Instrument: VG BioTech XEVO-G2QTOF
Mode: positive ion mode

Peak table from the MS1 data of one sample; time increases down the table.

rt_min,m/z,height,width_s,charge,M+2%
4.58,444.322,7.8e2,1,1,-
4.58,623.383,7.6e2,1,1,-
4.58,438.196,1.8e3,3,-,-
4.58,461.329,8.9e2,3,-,-
4.58,1014.648,5.0e2,1,-,-
4.58,167.070,1.3e3,3,-,-
4.58,469.255,6.8e2,1,-,-
4.58,576.306,6.7e2,1,-,-
4.58,547.206,6.0e2,1,-,-
4.58,575.291,1.1e3,3,-,-
4.58,185.082,5.4e2,2,-,-
4.58,1352.512,5.2e2,1,-,-
4.58,605.371,6.1e2,2,-,-
4.59,205.089,8.9e2,2,-,-
4.59,623.379,8.7e2,2,-,-
4.59,565.211,6.1e2,3,1,-
4.59,547.192,6.8e2,1,-,-
4.59,594.313,5.1e2,1,-,-
4.59,461.324,8.0e2,1,-,-
4.60,616.290,7.2e2,2,-,-
4.60,584.223,5.8e2,0,-,-
4.60,287.138,7.2e2,1,2,-
4.60,616.296,5.2e2,1,2,-
4.60,467.235,5.1e2,1,-,-
4.61,547.203,1.4e3,2,-,-
4.61,611.302,1.6e3,1,1,8
4.61,286.639,1.4e3,3,2,-
4.61,451.244,5.2e2,2,-,-
4.61,608.792,9.8e2,2,-,-
4.62,549.222,9.6e2,1,1,-
4.62,278.129,5.4e2,1,-,-
4.62,640.285,5.9e2,2,-,-
4.62,283.170,5.3e2,2,-,-
4.62,277.634,1.0e3,3,-,-
4.62,423.204,1.6e3,2,-,-
4.62,1215.571,7.0e2,1,1,-
4.62,451.251,6.1e2,2,-,-
4.63,625.281,1.1e3,1,-,-
4.63,387.108,5.6e2,1,-,-
4.63,423.256,5.5e2,2,-,-
4.63,177.055,5.2e2,6,-,-
4.63,573.274,8.9e2,3,-,-
4.63,611.278,5.5e2,1,-,-
4.64,593.275,8.1e2,1,-,-
4.64,640.274,6.1e2,2,-,-
4.64,594.301,1.0e3,1,-,-
4.64,916.381,4.9e2,1,-,-
4.65,443.320,1.0e3,1,-,-
4.65,595.311,6.9e2,1,-,-
4.65,101.097,6.1e2,4,-,-
4.65,397.134,7.0e2,1,1,16
4.65,594.309,1.7e3,2,-,-
4.65,606.282,7.0e2,1,-,-
4.65,948.476,5.7e2,1,1,-
4.65,786.445,5.2e2,1,-,-
4.65,423.209,5.1e2,0,-,-
4.65,576.300,1.6e3,3,1,-
4.65,565.211,5.9e2,1,-,-
4.66,605.372,9.3e2,2,-,-
4.66,347.057,8.4e2,2,-,-
4.66,397.132,7.7e2,1,-,-
4.66,407.296,1.4e3,3,1,-
4.66,947.489,1.2e3,2,1,21
4.66,83.086,9.8e2,2,-,-
4.66,329.249,1.5e3,4,1,-
4.66,175.148,8.2e2,4,1,-
4.66,567.229,1.6e3,4,1,-
4.66,325.115,5.2e2,1,-,-
4.66,235.169,7.5e2,4,-,-
4.66,623.381,7.2e2,2,1,-
4.67,785.434,1.5e3,2,1,-
4.67,593.299,9.6e2,2,-,-
4.67,443.309,8.1e2,1,-,-
4.67,565.221,5.3e2,1,-,-
4.67,587.357,5.2e2,1,-,-
4.67,311.239,1.1e3,3,-,-
4.67,325.108,6.3e2,1,-,-
4.67,397.138,5.9e2,2,-,-
4.67,594.312,1.2e3,2,-,-
4.67,577.303,4.9e2,1,1,-
4.68,785.449,6.7e2,0,-,-
4.68,325.119,5.9e2,3,-,-
4.71,441.299,1.2e3,3,1,-
4.71,409.171,5.4e2,2,-,-
4.71,407.259,1.7e3,3,1,-
4.71,365.141,8.1e2,3,-,-
4.71,435.254,7.5e2,3,1,-
4.71,327.232,6.7e2,3,-,-
4.71,143.071,6.4e2,3,-,-
4.71,267.175,5.4e2,2,-,-
4.71,569.244,6.2e2,3,1,-
4.71,533.223,1.6e3,3,1,-
4.71,221.190,7.4e2,4,-,-
4.71,423.290,7.4e2,4,-,-
4.71,203.179,6.3e2,6,-,-
4.71,219.174,6.3e2,7,-,-
4.71,342.153,6.9e2,3,2,-
4.72,469.256,7.1e2,2,-,-
4.72,719.332,4.9e2,2,-,-
4.72,449.181,6.1e2,1,-,-
4.72,440.204,5.4e2,1,-,-
4.72,165.127,8.6e2,3,-,-
4.72,552.254,5.6e2,1,-,-
4.72,350.149,4.9e2,2,-,-
4.73,592.290,7.1e2,1,-,-
4.73,381.137,5.6e2,2,-,-
4.73,209.154,1.6e3,4,-,-
4.73,567.235,1.1e3,2,1,-
4.73,123.116,6.6e2,3,-,-
4.73,457.292,6.5e2,1,-,-
4.73,533.232,5.9e2,1,-,-
4.73,183.139,4.9e2,4,-,-
4.74,421.184,1.1e3,2,-,-
4.74,455.268,8.0e2,2,-,-
4.74,147.117,7.5e2,3,-,-
4.74,765.363,5.2e2,1,-,-
4.74,495.165,8.1e2,2,-,-
4.74,502.267,9.7e2,3,-,-
4.74,640.284,5.6e2,3,1,-
4.75,194.118,1.6e3,3,1,-
4.75,133.101,1.2e3,4,-,-
4.75,606.273,1.2e3,3,1,-
4.75,137.096,5.4e2,2,-,-
4.75,567.240,5.0e2,2,-,-
4.75,607.372,1.5e3,3,-,-
4.75,421.189,1.5e3,2,1,-
4.75,723.362,1.3e3,3,1,-
4.75,135.081,1.0e3,3,-,-
4.75,458.300,7.0e2,2,-,-
4.75,422.197,6.2e2,1,-,-
4.75,517.317,8.8e2,3,-,-
4.76,551.239,8.1e2,1,-,-
4.76,503.260,6.7e2,1,-,-
4.76,766.369,5.1e2,1,-,-
4.76,765.385,1.1e3,1,-,-
4.76,440.197,6.3e2,3,-,-
4.76,608.373,6.2e2,1,-,-
4.76,205.073,8.2e2,1,-,-
4.76,737.355,5.4e2,1,-,-
4.76,177.055,1.1e3,4,-,-
4.76,443.315,9.8e2,1,-,-
4.76,455.264,8.4e2,2,-,-
4.76,451.237,6.6e2,1,-,-
4.76,421.275,1.7e3,3,1,-
4.76,1152.551,9.1e2,2,1,-
4.76,443.319,8.2e2,2,1,55
4.76,435.257,6.9e2,1,-,-
4.76,440.295,5.4e2,2,-,-
4.77,425.304,1.8e3,3,-,-
4.77,187.061,9.5e2,3,-,-
4.77,551.229,6.1e2,1,-,-
4.77,408.298,5.8e2,1,-,-
4.77,784.384,1.4e3,3,-,-
4.77,765.372,1.4e3,3,1,-
4.77,472.275,6.4e2,1,-,-
4.77,187.095,5.6e2,1,-,-
4.77,724.374,5.0e2,3,-,-
4.77,329.248,1.2e3,3,-,-
4.77,989.496,9.7e2,2,1,-
4.77,1369.622,6.5e2,1,1,-
4.77,488.275,5.4e2,2,-,-
4.77,127.039,8.6e2,4,-,-
4.77,590.288,5.2e2,1,-,-
4.78,205.071,1.4e3,2,-,-
4.78,487.269,8.2e2,3,-,-
4.78,459.306,7.1e2,1,-,-
4.78,459.272,5.2e2,2,-,-
4.78,187.097,1.1e3,3,-,-
4.78,407.295,1.3e3,2,1,-
4.78,426.310,5.4e2,1,-,-
4.78,1151.552,1.8e3,3,-,-
4.78,311.238,1.1e3,4,-,-
4.78,454.269,6.8e2,2,-,-
4.78,1173.520,5.9e2,1,1,48
4.78,425.269,5.2e2,0,1,-
4.78,592.294,1.4e3,3,1,-
4.78,151.075,1.2e3,2,-,-
4.79,1333.519,1.6e3,4,1,-
4.79,443.311,6.8e2,1,-,-
4.79,999.635,5.0e2,2,2,-
4.79,1333.850,1.3e3,3,-,-
4.79,489.283,1.1e3,1,1,-
4.79,1152.566,9.7e2,1,-,-
4.79,435.251,7.3e2,1,1,-
4.79,411.328,5.8e2,3,-,-
4.79,423.293,9.5e2,1,-,-
4.79,1225.620,7.2e2,1,1,-
4.79,1332.514,8.2e2,2,3,-
4.79,1334.184,9.2e2,3,-,-
4.79,170.090,7.8e2,2,-,-
4.79,570.247,7.1e2,2,-,-
4.79,558.397,5.0e2,2,-,-
4.79,999.890,1.1e3,2,2,-
4.79,253.194,7.8e2,4,-,-
4.80,1000.140,1.0e3,2,2,-
4.80,575.402,8.4e2,1,-,-
4.80,489.292,7.7e2,1,-,-
4.80,454.269,5.4e2,1,-,-
4.80,572.276,5.9e2,3,-,-
4.80,805.310,5.2e2,1,-,-
4.80,575.396,1.3e3,2,1,-
4.80,325.113,9.2e2,1,-,-
4.80,590.291,6.8e2,1,-,-
4.80,380.341,6.7e2,1,-,-
4.80,271.207,1.1e3,2,-,-
4.80,123.080,6.5e2,3,-,-
4.81,405.277,9.2e2,3,-,-
4.81,611.306,8.4e2,2,-,-
4.81,295.244,9.1e2,3,1,-
4.81,377.321,1.8e3,3,-,-
4.81,397.347,1.2e3,3,-,-
4.81,590.277,1.0e3,2,-,-
4.81,123.116,1.0e3,3,-,-
4.81,539.376,8.7e2,2,1,-
4.81,592.288,8.5e2,1,-,-
4.81,737.443,6.9e2,1,1,-
4.81,934.532,5.9e2,1,1,-
4.81,557.387,1.8e3,3,-,-
4.81,459.312,1.2e3,1,-,-
4.81,187.058,5.4e2,1,-,-
4.81,413.343,1.1e3,3,-,-
4.81,281.154,7.8e2,3,-,-
4.81,314.256,6.4e2,2,-,-
4.81,572.265,5.4e2,1,-,-
4.82,396.334,1.0e3,3,-,-
4.82,471.269,7.7e2,1,-,-
4.82,588.264,1.5e3,3,1,-
4.82,122.028,1.1e3,3,-,-
4.82,805.322,9.0e2,3,1,-
4.82,123.118,7.1e2,2,-,-
4.82,219.175,6.8e2,3,-,-
4.82,378.327,6.2e2,1,-,-
4.82,441.300,1.6e3,3,-,-
4.82,271.205,8.1e2,1,-,-
4.82,570.250,7.9e2,2,-,-
4.82,558.389,5.5e2,2,-,-
4.83,574.288,8.8e2,1,-,-
4.83,125.096,7.3e2,3,-,-
4.83,325.115,6.1e2,2,-,-
4.83,420.185,1.7e3,2,-,-
4.83,271.209,6.1e2,1,-,-
4.83,440.197,1.4e3,2,-,-
4.83,567.229,7.6e2,1,-,-
4.83,575.406,7.0e2,1,-,-
4.83,627.290,5.4e2,1,-,-
4.83,201.164,8.3e2,4,-,-
4.83,589.272,5.0e2,2,-,-
4.83,567.237,7.3e2,1,-,-
4.83,1333.164,6.4e2,1,-,-
4.83,1333.206,6.1e2,1,1,-
4.83,413.339,5.1e2,1,-,-
4.84,549.229,6.2e2,1,-,-
4.84,502.271,5.0e2,1,-,-
4.84,451.241,5.2e2,1,1,-
4.84,327.233,7.8e2,4,-,-
4.84,609.281,7.2e2,1,-,-
4.84,442.306,5.4e2,3,-,-
4.84,557.379,7.9e2,1,-,-
4.84,423.290,1.4e3,4,-,-
4.84,133.102,6.9e2,2,-,-
4.84,283.171,6.4e2,2,-,-
4.85,621.373,5.2e2,1,-,-
4.85,495.165,5.0e2,1,-,-
4.85,783.383,8.3e2,2,-,-
4.85,421.188,7.6e2,4,-,-
4.85,440.202,9.5e2,1,-,-
4.85,567.230,8.7e2,2,-,-
4.85,379.331,7.0e2,1,-,-
4.85,451.251,5.1e2,1,-,-
4.86,787.310,1.8e3,2,-,-
4.86,497.168,6.4e2,1,1,-
4.86,611.312,9.3e2,2,1,-
4.86,432.221,6.3e2,1,-,-
4.86,551.233,6.0e2,4,-,-
4.87,603.356,7.2e2,2,-,-
4.87,788.311,7.1e2,2,1,-
4.87,421.281,6.7e2,1,-,-
4.87,574.288,6.1e2,3,-,-
4.87,457.294,9.6e2,3,1,-
4.87,439.285,8.0e2,3,1,-
4.87,405.277,7.8e2,1,-,-
4.87,588.248,5.2e2,1,-,-
4.87,1068.525,7.1e2,2,-,-
4.87,425.314,6.4e2,1,-,-
4.87,601.340,5.5e2,1,-,-
4.87,109.100,5.0e2,2,-,-
4.87,504.281,1.7e3,3,1,-
4.87,119.085,1.2e3,3,1,-
4.87,421.272,8.0e2,4,-,-
4.87,423.199,5.9e2,3,-,-
4.87,583.208,5.0e2,1,-,-
4.88,787.304,1.0e3,3,-,-
4.88,177.054,6.0e2,4,-,-
4.88,405.282,6.0e2,1,-,-
4.88,625.279,5.5e2,1,-,-
4.88,461.224,1.2e3,1,1,-
4.88,589.266,5.4e2,2,-,-
4.88,457.292,6.8e2,1,-,-
4.88,583.229,6.2e2,1,-,-
4.88,283.174,5.1e2,1,-,-
4.88,109.101,5.0e2,3,-,-
4.89,607.290,1.1e3,0,-,-
4.89,588.261,1.4e3,2,-,-
4.89,235.169,1.1e3,3,-,-
4.89,423.285,6.5e2,1,1,-
4.89,469.248,5.0e2,1,1,-
4.90,329.246,6.5e2,2,-,-
4.90,451.248,5.1e2,2,-,-
4.90,455.267,5.0e2,3,-,-
4.91,549.218,1.0e3,1,-,-
4.91,583.223,6.4e2,1,-,-
4.91,175.147,1.0e3,1,-,-
4.91,868.381,8.9e2,3,-,-
4.91,487.271,6.4e2,1,-,-
4.91,425.163,6.4e2,1,1,-
4.91,365.142,5.2e2,2,-,-
4.91,588.269,6.6e2,1,-,-
4.91,212.175,6.1e2,1,-,-
4.91,547.198,8.0e2,3,-,-
4.91,187.097,5.4e2,1,-,-
4.91,439.284,5.3e2,1,-,-
4.92,301.178,7.4e2,3,1,-
4.92,565.207,6.8e2,3,-,-
4.92,451.248,8.3e2,1,-,-
4.92,549.213,1.1e3,3,1,-
4.92,487.264,7.4e2,2,1,-
4.92,455.277,1.3e3,3,1,-
4.92,989.494,7.0e2,2,1,-
4.92,425.166,6.8e2,1,-,-
4.92,469.257,6.7e2,3,1,-
4.92,827.455,5.3e2,1,-,-
4.93,567.227,1.3e3,3,-,-
4.93,187.060,6.1e2,1,-,-
4.93,283.170,5.4e2,2,-,-
4.93,455.282,1.2e3,1,1,-
4.93,405.279,1.4e3,3,1,-
4.93,219.174,9.6e2,6,-,-
4.93,809.440,5.2e2,1,1,-
4.93,443.304,5.1e2,1,-,-
4.93,585.237,8.9e2,4,-,-
4.93,309.226,6.4e2,1,-,-
4.93,451.252,5.5e2,1,-,-
4.93,593.306,5.0e2,2,-,-
4.93,443.315,1.2e3,3,1,-
4.93,721.334,8.5e2,1,-,-
4.93,163.039,6.1e2,3,-,-
4.93,487.270,6.0e2,1,-,-
4.94,624.277,6.5e2,1,-,-
4.94,424.298,5.3e2,2,-,-
4.94,782.367,1.2e3,2,1,14
4.94,468.280,6.7e2,3,1,-
4.94,591.290,6.3e2,1,-,-
4.94,461.183,6.0e2,1,-,-
4.94,328.233,6.0e2,2,-,-
4.94,827.443,5.7e2,2,1,-
4.94,437.271,5.3e2,1,-,-
4.94,515.305,5.6e2,1,-,-
4.94,407.293,1.7e3,3,1,-
4.94,1031.504,6.7e2,1,-,-
4.94,1013.486,6.7e2,2,-,-
4.95,201.164,1.2e3,10,-,-
4.95,440.248,8.5e2,2,1,-
4.95,426.308,5.8e2,1,1,-
4.95,1193.552,1.2e3,3,1,24
4.95,721.342,9.7e2,3,1,23
4.95,409.135,6.4e2,2,-,-
4.95,443.326,5.3e2,1,-,-
4.95,637.301,8.9e2,1,-,-
4.95,359.188,5.9e2,2,-,-
4.96,467.229,1.4e3,2,-,-
4.96,571.185,5.7e2,2,-,-
4.96,329.251,7.4e2,1,-,-
4.96,1031.505,5.8e2,1,-,-
4.96,127.039,1.1e3,9,-,-
4.96,365.142,8.7e2,2,-,-
4.96,329.246,9.8e2,2,-,-
4.96,592.284,6.3e2,1,-,-
4.96,1193.592,5.1e2,1,-,-
4.97,635.306,6.9e2,2,-,-
4.97,567.222,6.5e2,2,-,-
4.97,467.236,5.4e2,1,-,-
4.97,576.288,5.3e2,1,-,-
4.97,735.305,5.0e2,1,-,-
4.97,459.308,1.3e3,4,-,-
4.97,311.238,9.0e2,5,-,-
4.98,665.408,7.5e2,2,-,-
4.98,365.146,6.4e2,1,-,-
4.98,187.060,1.1e3,6,-,-
4.98,551.237,8.7e2,1,-,-
4.98,111.020,6.5e2,8,-,-
4.98,365.136,6.3e2,1,-,-
4.98,437.261,5.9e2,1,-,-
4.98,535.235,1.5e3,3,-,-
4.98,205.071,1.4e3,6,1,-
4.98,367.121,5.3e2,1,-,-
4.99,425.305,1.1e3,2,1,-
4.99,1468.724,1.1e3,1,-,-
4.99,125.096,1.0e3,4,-,-
4.99,211.167,9.6e2,1,-,-
4.99,807.416,6.6e2,2,-,-
